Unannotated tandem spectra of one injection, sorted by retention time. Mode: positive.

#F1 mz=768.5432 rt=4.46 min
129.065 5
176.991 7
188.942 5
365.117 5
376.247 80
377.254 23
393.279 8
394.263 9
398.232 100
399.237 10

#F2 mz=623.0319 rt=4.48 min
289.925 6
331.939 7
351.949 6
393.961 14
413.969 9
415.962 10
455.982 13
457.977 5
475.988 15
477.985 31
540.003 72
541.008 7
558.014 27
623.032 100

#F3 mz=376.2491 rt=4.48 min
125.032 3
126.015 2
208.120 7
209.102 16
210.105 3
218.104 13
274.171 3
275.156 12
292.185 29
293.171 15
302.170 35
303.173 6
358.239 5
376.249 100

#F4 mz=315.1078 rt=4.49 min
83.039 9
95.041 11
98.930 21
104.991 74
107.043 20
109.060 14
116.948 8
123.078 13
141.092 10
147.079 12
149.025 100
176.957 9
194.973 11
212.984 10

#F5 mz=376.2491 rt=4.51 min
129.065 5
191.002 5
203.047 5
208.123 6
209.103 15
218.105 9
252.948 9
275.155 9
292.183 44
293.170 14
302.170 39
303.176 5
313.090 5
376.250 100

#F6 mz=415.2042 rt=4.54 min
107.042 15
119.046 100
120.047 11
133.065 4
135.045 10

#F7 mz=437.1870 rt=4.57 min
110.031 12
120.040 6
248.932 5
437.184 100

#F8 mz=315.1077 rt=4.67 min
98.931 10
104.991 51
116.946 5
121.062 6
124.005 5
149.026 100
212.985 9
256.243 19

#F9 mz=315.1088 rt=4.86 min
104.990 26
105.994 10
117.029 6
149.025 100
150.029 6
194.971 11
212.977 6

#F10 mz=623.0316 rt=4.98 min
289.928 5
331.940 8
351.946 7
393.962 16
413.972 12
415.964 10
455.979 16
475.987 16
477.985 31
478.987 5
540.003 78
541.006 8
558.013 29
623.032 100

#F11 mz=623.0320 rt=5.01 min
289.926 4
331.938 9
353.946 4
393.960 14
413.968 8
415.964 12
455.981 13
457.975 6
475.986 13
477.985 34
540.004 76
541.005 11
558.017 26
623.032 100

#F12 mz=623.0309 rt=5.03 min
289.925 7
331.940 10
351.946 7
393.960 21
413.967 12
415.965 17
455.982 17
457.977 6
475.988 18
477.983 33
540.003 88
541.007 12
558.013 35
623.031 100

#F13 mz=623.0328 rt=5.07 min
289.925 5
331.940 7
351.946 5
393.958 13
413.967 10
415.965 9
455.979 15
475.989 17
477.983 33
540.003 81
541.006 10
558.014 30
623.033 100

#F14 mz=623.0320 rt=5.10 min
289.924 4
331.941 6
351.946 6
393.962 11
413.966 13
415.964 8
455.981 11
457.977 4
475.987 12
477.984 23
540.003 68
541.006 9
558.013 24
623.032 100

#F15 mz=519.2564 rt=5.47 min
104.949 2
107.924 2
123.079 1
151.004 1
176.035 1
186.964 1
272.981 1
307.089 1
363.152 1
517.367 14
519.258 100

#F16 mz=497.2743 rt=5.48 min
64.923 5
80.898 12
104.950 12
186.966 10
441.209 39
442.210 12
497.277 100

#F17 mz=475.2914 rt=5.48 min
147.079 6
174.984 4
228.965 6
251.026 69
252.028 13
307.094 100
308.098 20
309.102 5
363.161 93
364.163 20
419.225 6
473.340 46

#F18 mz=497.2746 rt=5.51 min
104.951 5
345.219 4
365.169 4
441.208 19
442.212 14
497.273 100

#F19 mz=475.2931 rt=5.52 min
104.950 5
228.961 4
251.026 74
252.031 14
307.093 100
308.097 17
363.159 77
364.163 11
419.225 6
473.336 18

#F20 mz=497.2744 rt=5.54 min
104.948 5
128.918 3
166.972 3
186.966 6
331.086 2
337.090 4
413.262 2
441.212 24
442.215 4
497.274 100

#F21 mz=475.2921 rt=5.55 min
104.948 7
251.026 99
252.027 13
307.093 100
308.095 22
363.160 97
364.164 23
365.160 5
419.227 13
420.224 6
473.343 11

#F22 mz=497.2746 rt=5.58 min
104.948 2
128.917 2
364.163 2
365.176 1
385.142 2
441.210 32
442.215 8
443.217 2
497.275 100

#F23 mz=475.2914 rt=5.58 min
251.026 92
252.028 13
307.093 100
308.097 19
363.161 95
364.164 21
419.230 6

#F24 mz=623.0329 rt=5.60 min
289.925 6
331.937 7
351.947 7
393.960 18
413.966 9
415.967 13
455.981 11
457.974 6
475.989 21
477.984 32
540.004 91
541.004 7
558.017 34
623.032 100

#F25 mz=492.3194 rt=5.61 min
104.950 12
186.968 10
204.908 4
251.026 38
252.025 12
307.095 58
308.098 18
345.232 5
363.161 100
364.166 23
419.228 25
420.239 7
441.207 5
475.288 5

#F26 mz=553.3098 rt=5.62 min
123.001 5
162.916 5
186.969 7
222.948 7
251.025 16
307.096 42
363.161 100
364.170 14
419.231 37
420.231 8
475.291 8
550.632 20
551.619 7

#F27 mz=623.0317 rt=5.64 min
289.928 5
331.939 7
349.951 5
351.947 5
393.961 13
413.966 9
415.966 9
455.979 13
475.988 18
477.984 33
540.002 84
541.010 10
558.014 26
623.031 100

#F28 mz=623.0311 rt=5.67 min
228.960 5
331.940 6
351.945 6
393.960 12
413.968 13
415.962 12
455.983 12
457.975 5
475.989 17
477.985 33
540.003 78
541.005 9
558.014 31
623.031 100

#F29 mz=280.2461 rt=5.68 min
117.031 100
119.048 50
133.064 55
191.060 70
209.188 40
236.165 40

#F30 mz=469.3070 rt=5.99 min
104.950 5
184.860 10
186.973 4
469.309 100

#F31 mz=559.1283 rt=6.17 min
104.951 5
184.864 9
223.037 7
225.038 10
227.018 5
228.959 14
285.993 6
286.986 5
300.047 7
301.041 7
301.195 13
302.045 8
357.056 10
559.130 100

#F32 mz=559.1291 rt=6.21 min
104.949 15
167.025 7
184.859 19
186.968 9
224.035 8
225.036 18
228.962 23
268.982 9
286.992 9
301.043 8
301.196 26
356.063 9
557.411 7
559.130 100

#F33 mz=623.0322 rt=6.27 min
331.940 4
351.946 7
373.954 4
393.959 17
413.967 11
415.965 9
455.980 10
475.990 15
477.983 26
540.002 81
541.007 13
558.015 25
559.016 5
623.034 100

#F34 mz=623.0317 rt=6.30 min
289.931 5
331.941 8
351.946 6
393.960 11
413.969 11
415.965 5
455.980 14
457.976 6
475.990 16
477.983 28
540.002 83
541.005 6
558.011 29
623.033 100

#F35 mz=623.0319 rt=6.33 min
184.859 8
228.962 5
289.926 6
331.937 5
393.964 12
413.968 9
415.963 8
455.979 15
475.987 22
477.985 26
540.003 81
541.013 8
558.014 27
623.031 100

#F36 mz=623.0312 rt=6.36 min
331.941 11
333.937 6
351.949 6
393.962 14
411.976 6
413.970 14
415.963 8
455.980 15
475.989 18
477.984 31
540.003 86
541.008 10
558.013 30
623.030 100

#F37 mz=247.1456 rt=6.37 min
80.900 13
104.952 10
124.048 100
125.052 5
148.054 18
184.861 6

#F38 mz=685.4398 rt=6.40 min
184.859 14
228.958 6
244.926 3
346.778 7
519.259 18
520.257 5
547.475 3
685.438 100

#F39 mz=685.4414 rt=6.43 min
184.855 6
266.870 3
269.844 3
284.797 4
329.147 3
346.774 4
446.702 3
519.253 19
520.261 6
523.460 3
547.474 3
685.436 100

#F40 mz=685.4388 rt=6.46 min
123.003 3
160.987 3
184.858 6
186.964 3
228.963 3
284.797 3
346.776 3
519.255 17
520.253 7
685.438 100

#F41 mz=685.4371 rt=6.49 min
104.949 2
184.860 6
242.831 2
284.796 2
346.780 4
519.255 11
520.265 4
547.469 3
685.439 100

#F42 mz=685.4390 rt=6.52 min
123.002 2
184.858 7
228.966 2
266.872 2
346.772 4
519.260 12
520.262 7
523.473 2
683.510 2
685.439 100

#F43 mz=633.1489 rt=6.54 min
184.859 5
224.040 5
225.037 8
299.047 5
300.048 8
301.043 7
329.229 8
355.061 7
356.061 7
357.054 13
359.017 6
361.012 8
373.087 7
633.150 100

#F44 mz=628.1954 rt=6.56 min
91.014 12
167.023 12
223.040 68
224.043 16
225.018 43
284.993 46
299.045 60
300.046 13
355.059 100
356.058 46
357.056 18
359.017 31
360.019 15
371.090 25

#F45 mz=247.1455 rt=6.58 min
80.002 6
83.012 8
104.950 5
107.018 11
124.048 100
148.054 22
149.052 5
165.080 11
184.859 17

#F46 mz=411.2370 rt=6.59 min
104.950 11
184.860 14
185.861 4
186.967 11
263.140 4
267.097 5
279.137 5
329.176 4
329.228 100
330.232 17
408.233 5
409.186 5

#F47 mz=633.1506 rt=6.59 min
184.858 11
223.038 10
225.035 15
226.041 10
284.995 17
286.991 10
299.047 16
301.045 17
329.228 42
355.056 13
356.060 10
357.053 45
358.061 10
633.150 100

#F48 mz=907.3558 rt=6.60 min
119.047 2
124.050 1
184.860 1
228.963 1
247.147 2
284.796 1
516.187 1
575.506 1
767.486 1
886.383 3
887.373 3
888.387 1
907.357 100

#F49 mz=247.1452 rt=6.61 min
80.901 7
83.014 7
104.948 7
107.016 5
124.048 100
125.051 11
148.053 27
165.081 10
184.862 10

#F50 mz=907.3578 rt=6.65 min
124.052 6
146.942 4
247.141 4
284.796 5
311.124 4
321.108 4
321.154 4
346.770 4
405.739 4
768.342 4
768.498 5
886.373 5
887.383 5
907.358 100

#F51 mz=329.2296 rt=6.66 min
80.897 5
104.950 20
149.023 7
184.860 100
185.860 7
187.196 6
245.056 5
327.369 13
329.228 13

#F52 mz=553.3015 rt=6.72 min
123.002 5
184.860 15
413.256 9
469.355 4
550.626 100
551.632 36
553.304 18

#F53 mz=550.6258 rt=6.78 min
162.021 3
181.054 3
184.860 16
185.863 4
193.058 2
266.875 3
267.875 3
346.773 9
413.258 5
511.290 4
547.442 3
547.513 3
548.617 3
550.627 100

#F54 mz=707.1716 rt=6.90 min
184.859 8
223.042 4
225.022 5
284.797 8
346.772 4
356.053 5
357.058 10
359.015 4
361.018 6
446.703 4
551.499 9
607.392 5
663.458 5
707.169 100

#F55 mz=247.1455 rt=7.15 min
82.897 6
107.018 8
107.918 5
124.048 100
148.052 23
149.057 4
165.086 5
184.857 14

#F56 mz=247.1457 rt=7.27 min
80.899 9
104.950 13
107.927 8
124.048 100
125.053 6
148.053 23
150.063 4
165.082 21
166.976 6
184.861 15

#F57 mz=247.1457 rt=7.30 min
80.900 6
104.946 5
124.047 100
125.050 7
148.053 25
165.082 8
184.859 10

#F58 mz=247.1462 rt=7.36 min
82.897 8
83.014 12
104.949 5
107.019 7
124.048 100
125.053 8
148.051 20
165.083 6
184.860 19

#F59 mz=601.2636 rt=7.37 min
104.951 4
176.035 5
184.860 9
186.967 5
519.258 100
520.258 30
521.260 4
599.325 4
599.502 6

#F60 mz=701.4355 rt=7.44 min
104.949 7
123.040 4
177.058 4
184.862 11
186.967 10
209.056 4
301.053 4
519.255 4
698.552 4
698.999 5
699.420 13
699.516 7
699.564 4
701.432 100

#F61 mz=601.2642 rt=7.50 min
104.948 11
132.949 4
176.035 5
184.861 10
519.258 100
520.262 20
521.262 4
599.491 6

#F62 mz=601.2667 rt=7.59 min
104.950 8
519.256 100
520.259 28
521.265 7
599.531 7

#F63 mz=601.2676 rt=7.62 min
104.950 5
184.860 8
186.969 7
519.257 100
520.263 31
599.538 9

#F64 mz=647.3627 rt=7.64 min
104.950 3
134.965 3
176.981 2
184.861 5
197.051 2
337.092 5
585.516 3
588.547 3
644.545 3
645.307 2
645.351 3
645.487 3
645.556 2
647.366 100

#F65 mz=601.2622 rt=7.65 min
122.999 5
184.861 5
186.967 5
284.793 4
519.258 100
520.263 42
521.261 7
599.507 6
599.547 8

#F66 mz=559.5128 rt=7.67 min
104.945 4
132.949 12
176.035 8
184.858 9
193.059 5
259.033 5
266.873 4
268.978 4
323.128 4
519.257 10
557.373 5
557.414 6
557.488 15
559.515 100

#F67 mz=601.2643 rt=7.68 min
104.948 5
184.860 5
186.967 5
519.258 100
520.259 26
521.266 6
599.543 11

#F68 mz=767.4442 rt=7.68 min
102.085 11
104.949 6
123.004 6
519.255 6
685.437 100
686.442 62
687.444 9
765.404 6

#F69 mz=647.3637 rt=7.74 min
123.003 1
169.016 1
184.860 1
186.965 1
337.088 2
346.774 1
585.492 1
587.477 1
587.546 1
608.422 2
609.422 1
645.351 1
645.496 1
647.364 100

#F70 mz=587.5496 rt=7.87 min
104.950 3
123.003 2
132.949 2
186.967 3
337.098 2
474.300 2
475.312 2
519.252 8
520.260 3
529.417 2
530.371 2
585.449 4
585.534 2
587.548 100

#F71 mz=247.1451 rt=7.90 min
80.899 8
83.015 5
104.951 7
107.016 5
124.048 100
125.051 8
148.051 21
165.083 5
166.973 11

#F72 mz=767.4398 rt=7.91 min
102.084 12
186.969 5
244.936 4
519.251 5
685.434 100
686.437 52
687.450 13
765.428 6

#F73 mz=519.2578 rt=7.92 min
104.950 3
123.003 4
176.036 2
186.966 1
189.028 2
211.069 1
237.087 1
444.376 2
446.383 1
461.328 2
517.260 1
517.350 2
517.468 2
519.258 100

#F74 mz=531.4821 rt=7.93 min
104.949 11
123.075 4
132.950 5
176.033 5
179.035 5
184.859 8
186.966 5
268.979 4
380.259 4
389.191 3
458.392 7
485.311 3
529.411 7
531.483 100

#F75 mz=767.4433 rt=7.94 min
102.086 12
104.948 6
186.969 5
249.086 4
438.280 5
519.260 8
685.440 100
686.439 56
687.443 10
765.446 9

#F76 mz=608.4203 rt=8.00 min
104.949 17
177.060 6
184.859 8
186.969 11
211.068 7
265.085 6
321.125 6
351.165 7
363.162 9
605.355 7
605.422 6
606.429 8
606.547 6
608.424 100

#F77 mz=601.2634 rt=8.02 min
104.950 10
175.001 5
181.058 6
196.967 8
197.055 6
205.016 5
255.102 6
337.100 5
519.256 100
520.260 37
521.267 10
579.934 5
599.470 5
599.534 18

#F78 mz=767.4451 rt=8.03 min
102.085 7
104.953 6
184.860 5
268.979 4
685.440 100
686.444 61
687.442 12
688.442 5
765.443 5

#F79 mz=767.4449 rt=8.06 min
102.084 24
186.967 6
268.981 5
519.264 5
685.437 100
686.442 42
687.437 7
765.414 6

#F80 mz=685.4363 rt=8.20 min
683.420 1
685.437 100

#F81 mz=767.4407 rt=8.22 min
102.084 11
685.436 100
686.440 46
687.443 10

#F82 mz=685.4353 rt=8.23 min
685.435 100

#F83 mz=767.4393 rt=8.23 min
102.084 10
685.436 100
686.439 52
687.442 11

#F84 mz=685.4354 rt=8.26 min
685.435 100

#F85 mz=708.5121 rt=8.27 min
186.966 5
439.194 11
495.259 77
496.261 20
551.325 91
552.325 40
553.327 5
607.388 100
608.391 36
609.397 8
663.455 75
664.453 37
665.463 10

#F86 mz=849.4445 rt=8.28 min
186.966 5
685.435 100
686.438 47
687.440 11

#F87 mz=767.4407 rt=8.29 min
102.085 8
685.437 100
686.441 47
687.443 11

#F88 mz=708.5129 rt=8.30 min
439.196 12
495.262 62
496.267 21
497.265 5
551.325 84
552.332 29
553.333 5
607.392 100
608.394 31
609.397 11
663.456 66
664.458 32
665.464 7

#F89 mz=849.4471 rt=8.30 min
186.967 5
685.438 100
686.441 47
687.442 11

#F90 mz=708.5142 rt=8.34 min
439.197 13
440.199 4
495.264 61
496.263 23
551.326 100
552.329 41
553.329 6
607.391 100
608.393 37
609.400 6
663.456 63
664.457 37
665.465 5

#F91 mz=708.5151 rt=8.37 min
439.195 10
495.262 62
496.267 24
497.273 5
551.327 84
552.329 29
553.334 9
607.392 100
608.392 47
609.394 9
663.455 72
664.457 37
665.465 11

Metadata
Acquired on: impact HD
Setting: growth temperature 30 C
Extract: water
Medium: DSMZ medium 1
Run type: medium control
Dataset: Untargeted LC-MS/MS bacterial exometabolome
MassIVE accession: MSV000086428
